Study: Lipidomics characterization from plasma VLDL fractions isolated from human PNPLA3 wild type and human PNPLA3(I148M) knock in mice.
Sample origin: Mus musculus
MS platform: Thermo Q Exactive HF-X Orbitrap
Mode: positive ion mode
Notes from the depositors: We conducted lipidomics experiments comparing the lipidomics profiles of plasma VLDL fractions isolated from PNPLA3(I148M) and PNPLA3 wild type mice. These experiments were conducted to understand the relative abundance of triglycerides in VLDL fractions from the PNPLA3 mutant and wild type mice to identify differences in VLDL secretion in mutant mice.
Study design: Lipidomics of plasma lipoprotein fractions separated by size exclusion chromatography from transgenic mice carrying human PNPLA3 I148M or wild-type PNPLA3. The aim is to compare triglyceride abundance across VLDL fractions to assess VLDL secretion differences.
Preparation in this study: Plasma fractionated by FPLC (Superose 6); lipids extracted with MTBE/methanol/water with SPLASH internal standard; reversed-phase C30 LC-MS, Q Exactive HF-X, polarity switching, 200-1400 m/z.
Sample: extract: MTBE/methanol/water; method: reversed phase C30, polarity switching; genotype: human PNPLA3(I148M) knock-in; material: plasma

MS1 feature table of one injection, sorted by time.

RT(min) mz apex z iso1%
22.64 740.7027 1.9e5 - -
22.64 1050.1349 1.9e5 - -
22.64 775.6950 1.9e5 - -
22.64 743.6782 1.8e5 - -
22.64 243.1567 1.8e5 - -
22.64 297.1672 1.6e5 - -
22.66 213.1098 4.1e5 - -
22.66 685.4367 3.2e5 - -
22.66 551.2414 2.9e5 - -
22.66 946.8810 2.9e5 1 50
22.66 1007.8651 2.8e5 - -
22.66 941.8725 2.7e5 - -
22.66 726.6123 2.3e5 - -
22.66 966.0414 2.2e5 - -
22.66 255.0855 2.1e5 - -
22.66 1154.1537 2.0e5 - -
22.66 265.1270 1.9e5 - -
22.66 331.2094 1.9e5 - -
22.66 341.1570 1.8e5 - -
22.66 787.6889 1.7e5 - -
22.66 249.1568 1.7e5 - -
22.66 729.7610 1.6e5 - -
22.66 385.2928 1.5e5 - -
22.66 222.1715 1.4e5 - -
22.67 376.3188 5.3e5 - -
22.67 237.1333 2.3e5 - -
22.67 271.1766 1.9e5 - -
22.71 288.1304 1.8e5 - -
22.71 212.1395 1.7e5 - -
22.71 1155.1558 1.7e5 - -
22.72 271.2268 5.0e5 - -
22.72 914.8541 4.7e5 1 92
22.72 920.8646 4.3e5 1 77
22.72 510.4051 3.6e5 - -
22.72 241.2023 3.0e5 - -
22.72 408.3326 2.7e5 - -
22.72 619.5984 2.5e5 - -
22.72 701.7294 2.3e5 - -
22.72 302.2335 1.8e5 - -
22.72 1100.0953 1.7e5 - -
22.73 591.5694 4.5e5 - -
22.73 713.6559 4.0e5 - -
22.73 290.2338 3.9e5 - -
22.73 723.5119 3.6e5 - -
22.73 549.5384 2.8e5 - -
22.73 663.6416 2.4e5 - -
22.73 452.3585 2.3e5 - -
22.73 217.1200 2.2e5 - -
22.73 321.2644 2.0e5 - -
22.73 328.2849 1.6e5 - -
22.73 208.1697 1.6e5 - -
22.75 437.3608 6.7e5 - -
22.75 270.2428 5.3e5 - -
22.75 339.0515 3.9e5 - -
22.75 224.9141 3.8e5 - -
22.75 279.0934 3.8e5 - -
22.75 425.3657 3.5e5 - -
22.75 288.2764 3.5e5 - -
22.75 658.6522 3.2e5 1 63
22.75 384.3474 2.9e5 - -
22.75 679.6355 2.8e5 - -
22.75 421.3520 2.8e5 - -
22.75 267.2067 2.7e5 - -
22.75 432.2807 2.0e5 - -
22.75 272.1857 2.0e5 - -
22.75 211.0966 1.9e5 - -
22.75 225.1962 1.8e5 - -
22.75 447.3459 1.7e5 - -
22.75 409.3720 1.7e5 - -
22.76 333.2998 6.8e5 - -
22.76 963.9064 6.8e5 1 56
22.76 273.2576 6.2e5 - -
22.76 261.2576 4.3e5 - -
22.76 1070.0576 4.2e5 1 92
22.76 205.1952 3.8e5 - -
22.76 381.1496 3.6e5 - -
22.76 637.6251 3.5e5 - -
22.76 245.2263 3.5e5 - -
22.76 1126.1215 3.3e5 - -
22.76 987.9100 2.6e5 - -
22.76 388.2543 2.6e5 - -
22.76 279.1584 2.5e5 - -
22.76 360.1806 2.5e5 - -
22.76 306.3004 2.4e5 - -
22.76 717.7253 2.3e5 - -
22.76 730.6581 2.2e5 - -
22.76 700.6378 2.1e5 - -
22.76 593.5691 2.0e5 - -
22.76 343.1541 1.9e5 - -
22.76 255.1451 1.9e5 - -
22.78 201.1640 5.9e5 - -
22.78 419.3154 4.6e5 - -
22.78 313.2879 3.7e5 - -
22.78 509.4751 3.6e5 - -
22.78 673.5898 3.3e5 - -
22.78 341.1117 2.7e5 - -
22.78 371.3156 2.7e5 - -
22.78 221.2264 2.5e5 - -
22.78 537.5061 2.4e5 - -
22.78 261.0659 2.4e5 - -
22.78 466.4060 2.3e5 - -
22.78 658.5109 2.3e5 - -
22.78 477.4785 2.3e5 - -
22.78 253.1910 2.2e5 - -
22.78 224.1500 2.2e5 - -
22.78 310.3104 2.1e5 - -
22.78 440.3851 1.9e5 - -
22.78 364.3053 1.9e5 - -
22.78 446.3424 1.8e5 - -
22.78 225.2075 1.8e5 - -
22.78 222.1714 1.8e5 - -
22.78 494.4774 1.7e5 - -
22.78 361.0337 1.7e5 - -
22.79 239.1273 5.5e5 - -
22.79 227.2118 4.4e5 - -
22.79 248.0455 3.8e5 - -
22.79 481.4437 2.9e5 - -
22.79 638.6280 2.8e5 - -
22.79 294.1552 2.8e5 - -
22.79 453.3253 2.4e5 - -
22.79 283.1871 2.2e5 - -
22.79 207.1493 2.2e5 - -
22.79 714.6585 2.2e5 - -
22.79 309.1535 2.1e5 - -
22.79 381.3406 2.1e5 - -
22.79 565.5360 2.0e5 - -
22.79 475.3940 2.0e5 - -
22.79 230.1752 1.8e5 - -
22.79 1000.9030 1.7e5 - -
22.79 577.5703 1.7e5 - -
22.79 354.2854 1.7e5 - -
22.79 716.6313 1.6e5 - -
22.81 261.2424 4.5e5 - -
22.81 278.2689 4.4e5 - -
22.81 332.1492 3.2e5 - -
22.81 739.6712 2.5e5 - -
22.81 549.4816 2.1e5 - -
22.81 212.1758 2.0e5 - -
22.81 353.3245 2.0e5 - -
22.81 255.2179 1.7e5 - -
22.82 411.3513 5.3e5 - -
22.82 265.0908 3.9e5 - -
22.82 894.8493 3.9e5 - -
22.82 522.5088 2.3e5 - -
22.82 466.3769 1.7e5 - -
22.82 249.1559 1.6e5 - -
22.84 565.5572 4.0e5 - -
22.84 344.2281 3.5e5 - -
22.85 895.8096 2.7e5 - -
22.85 752.5219 2.6e5 - -
22.85 1077.1619 1.7e5 - -
22.87 946.8804 2.9e5 - -
22.87 943.8880 2.1e5 - -
22.87 261.1962 2.0e5 - -
22.87 547.2891 1.6e5 - -
22.87 357.1521 1.5e5 - -
22.87 335.9783 1.4e5 - -
22.88 993.0700 3.8e5 - -
22.88 769.6932 1.8e5 - -
22.88 457.2773 1.5e5 - -
22.90 992.9031 5.2e5 1 59
22.90 337.1046 3.8e5 - -
22.90 1043.0300 3.2e5 1 54
22.90 761.6714 2.4e5 - -
22.90 483.2723 2.0e5 - -
22.90 378.3210 1.6e5 - -
22.90 209.1649 1.6e5 - -
22.90 231.1199 1.6e5 - -
22.90 385.2927 1.6e5 - -
22.90 1013.9962 1.4e5 - -
22.90 327.1777 1.4e5 - -
22.91 268.1098 6.3e5 - -
22.91 281.1222 4.1e5 - -
22.91 1021.1013 3.5e5 - -
22.91 743.6785 1.7e5 - -
22.91 1182.1842 1.5e5 - -
22.93 278.1601 1.4e5 - -
22.93 216.1458 1.3e5 - -
22.94 291.2540 1.8e5 - -
22.94 775.6957 1.2e5 - -
22.96 987.9119 2.3e5 - -
22.96 773.7872 1.7e5 - -
22.97 878.8545 3.2e5 1 56
22.97 714.6597 1.6e5 - -
22.97 372.2802 1.4e5 - -
22.99 875.7561 2.8e5 1 45
22.99 874.7862 2.5e5 - -
22.99 937.0058 2.3e5 - -
22.99 288.1301 1.8e5 - -
22.99 392.2881 1.7e5 - -
22.99 242.1247 1.7e5 - -
22.99 420.3319 1.5e5 - -
22.99 313.1985 1.5e5 - -
22.99 354.2853 1.5e5 - -
22.99 309.2035 1.4e5 - -
22.99 723.5171 1.3e5 - -
23.00 246.1204 2.5e5 - -
23.00 969.8951 1.8e5 - -
23.00 268.1400 1.5e5 - -
23.00 600.4689 1.4e5 - -
23.01 967.8843 5.9e5 - -
23.01 313.1620 2.2e5 - -
23.01 859.7622 1.7e5 - -
23.03 966.8860 5.4e5 - -
23.03 323.1827 1.6e5 - -
23.06 908.8652 6.5e5 1 59
23.06 210.0851 1.8e5 - -
23.06 496.3850 1.6e5 - -
23.07 852.8389 2.5e5 - -
23.07 257.1360 1.7e5 - -
23.07 249.1332 1.5e5 - -
23.07 210.1043 1.5e5 - -
23.09 970.9153 2.6e5 1 74
23.09 542.4267 1.4e5 - -
23.09 304.1212 1.4e5 - -
23.10 1022.1033 2.7e5 - -
23.10 279.1440 1.9e5 - -
23.10 224.9151 1.8e5 - -
23.10 267.1435 1.8e5 - -
23.10 214.1802 1.8e5 - -
23.10 341.2297 1.7e5 - -
23.10 577.5695 1.6e5 - -
23.10 990.8666 1.4e5 - -
23.12 994.0723 2.9e5 - -
23.12 343.2243 2.0e5 - -
23.12 923.8409 2.0e5 1 71
23.12 383.3673 1.9e5 - -
23.12 251.1254 1.6e5 - -
23.12 1100.0932 1.6e5 - -
23.12 414.2698 1.4e5 - -
23.13 286.2377 2.4e5 - -
23.13 619.6002 2.0e5 - -
23.13 332.1488 1.8e5 - -
23.13 343.2459 1.8e5 - -
23.13 743.6781 1.8e5 - -
23.13 311.1828 1.5e5 - -
23.13 537.5057 1.5e5 - -
23.13 773.7872 1.4e5 - -
23.15 273.1312 1.6e5 - -
23.16 409.1983 2.3e5 - -
23.16 335.9783 1.9e5 - -
23.16 268.1400 1.7e5 - -
23.16 335.2191 1.6e5 - -
23.16 453.3984 1.5e5 - -
23.16 275.1468 1.5e5 - -
23.18 218.1082 1.9e5 - -
23.18 325.2598 1.7e5 - -
23.19 209.1650 1.8e5 - -
23.19 258.1562 1.7e5 - -
23.19 547.2892 1.6e5 - -
23.21 948.8986 2.2e5 - -
23.21 281.1596 2.1e5 - -
23.21 220.1057 2.0e5 - -
23.21 571.4619 1.7e5 - -
23.21 309.2035 1.7e5 - -
23.21 278.1601 1.6e5 - -
23.21 271.1765 1.6e5 - -
23.21 240.1531 1.5e5 - -
23.22 897.8253 3.3e5 1 81
23.22 241.1295 2.5e5 - -
23.22 791.6899 2.2e5 - -
23.22 222.1349 2.0e5 - -
23.22 204.1241 1.8e5 - -
23.22 291.2539 1.7e5 - -
23.22 407.3347 1.6e5 - -
23.22 263.1115 1.4e5 - -
23.22 211.0966 1.4e5 - -
23.24 249.1329 1.5e5 - -
23.24 228.1457 1.4e5 - -
23.25 304.1212 1.8e5 - -
23.25 216.1595 1.7e5 - -
23.25 739.7041 1.5e5 - -
23.25 281.2336 1.5e5 - -
23.27 769.6928 2.6e5 - -
23.27 215.1755 2.1e5 - -
23.27 294.1553 1.7e5 - -
23.27 323.1827 1.6e5 - -
23.27 302.2337 1.5e5 - -
23.27 365.1551 1.4e5 - -
23.28 444.3239 2.2e5 - -
23.28 272.1857 1.7e5 - -
23.28 1072.0635 1.6e5 - -
23.28 329.1569 1.6e5 - -
23.28 212.1758 1.6e5 - -
23.28 217.1198 1.6e5 - -
23.28 475.3936 1.5e5 - -
23.28 354.2851 1.5e5 - -
23.28 327.3006 1.5e5 - -
23.28 311.2078 1.3e5 - -
23.30 320.2559 2.1e5 - -
23.30 259.1519 1.7e5 - -
23.30 938.0094 1.6e5 - -
23.30 908.9744 1.5e5 - -
23.31 669.6292 2.0e5 - -
23.31 740.7021 1.9e5 - -
23.31 729.7602 1.6e5 - -
23.31 701.7295 1.6e5 - -
23.31 243.1704 1.3e5 - -
23.33 237.0959 5.7e5 - -
23.33 331.1126 5.1e5 - -
23.33 593.5886 2.3e5 - -
23.33 1071.9400 1.8e5 - -
23.33 263.1866 1.6e5 - -
23.33 264.1812 1.4e5 - -
23.34 668.6179 2.3e5 - -
23.34 871.8106 2.2e5 - -
23.34 240.1455 1.9e5 - -
23.34 365.1924 1.8e5 - -
23.34 276.1571 1.5e5 - -
23.34 421.3649 1.4e5 - -
23.34 313.1983 1.3e5 - -
23.36 787.6883 2.4e5 - -
23.36 293.2087 1.4e5 - -
23.36 305.1576 1.3e5 - -
23.36 429.3188 1.3e5 - -
23.37 765.7200 2.2e5 - -
23.39 517.2566 5.0e5 1 34
23.39 573.9007 3.9e5 - -
23.39 248.1869 1.8e5 - -
23.39 419.3152 1.5e5 - -
23.39 288.1303 1.3e5 - -
23.40 240.1706 2.6e5 - -
23.40 225.2074 1.7e5 - -
23.40 204.1241 1.5e5 - -
23.41 716.6326 1.4e5 - -
23.43 962.9119 2.4e5 - -
23.45 906.8860 1.9e5 - -
23.46 744.6743 2.5e5 - -
23.46 378.3213 1.7e5 - -
23.46 440.3140 1.7e5 - -
23.46 1100.0957 1.6e5 - -
23.46 278.1602 1.5e5 - -
23.47 830.7103 1.8e5 - -
23.47 229.1049 1.5e5 - -
23.47 674.6200 1.4e5 - -
23.49 972.9337 2.0e5 - -
23.49 255.2179 1.8e5 - -
23.49 477.4785 1.7e5 - -
23.49 494.4780 1.7e5 - -
23.49 466.3758 1.6e5 - -
23.49 798.7207 1.3e5 - -
23.50 276.1068 4.3e5 - -
23.50 213.1711 1.5e5 - -
23.50 496.3850 1.4e5 - -
23.50 364.3054 1.4e5 - -
23.52 283.0803 3.7e5 - -
23.52 785.6889 3.6e5 - -
23.52 740.5786 2.3e5 - -
23.52 294.1553 2.2e5 - -
23.52 740.7019 2.0e5 - -
23.52 791.6906 1.7e5 - -
23.52 509.4747 1.7e5 - -
23.52 258.1562 1.6e5 - -
23.53 339.1776 1.9e5 - -
23.53 301.1263 1.8e5 - -
23.53 251.1254 1.8e5 - -
23.53 279.1578 1.5e5 - -
23.53 407.3350 1.5e5 - -
23.53 735.6388 1.5e5 - -
23.53 296.1333 1.3e5 - -
23.53 243.0195 1.3e5 - -
23.55 212.1758 1.9e5 - -
23.55 283.1872 1.7e5 - -
23.55 259.1519 1.5e5 - -
23.55 212.1396 1.4e5 - -
23.55 321.1666 1.4e5 - -
23.56 1049.1317 2.6e5 - -
23.56 815.7170 1.7e5 - -
23.56 571.4617 1.7e5 - -
23.56 522.5088 1.5e5 - -
23.58 432.2384 2.1e5 - -
23.59 1127.1246 3.0e5 - -
23.59 207.1493 2.0e5 - -
23.59 475.3937 1.8e5 - -
23.61 291.2540 2.0e5 - -
23.61 222.1348 1.7e5 - -
23.61 341.2299 1.5e5 - -
23.61 341.1935 1.4e5 - -
23.61 357.1519 1.4e5 - -
23.62 217.1198 1.6e5 - -
23.62 329.1569 1.5e5 - -
23.64 224.9146 1.7e5 - -
23.64 757.6936 1.6e5 - -
23.65 390.2980 2.6e5 - -
23.65 384.3473 1.6e5 - -
23.65 408.3322 1.5e5 - -
23.65 240.1531 1.5e5 - -
23.65 1013.9977 1.3e5 - -
23.66 235.1303 2.1e5 - -
23.66 341.1570 2.0e5 - -
23.66 313.1984 1.9e5 - -
23.66 293.1720 1.5e5 - -
23.66 990.8677 1.5e5 - -
23.68 406.3292 4.6e5 - -
23.68 214.2167 1.7e5 - -
23.68 1078.1658 1.6e5 - -
23.69 381.3405 1.8e5 - -
23.69 565.5375 1.5e5 - -
23.71 1050.1343 2.3e5 - -
23.71 224.1500 1.8e5 - -
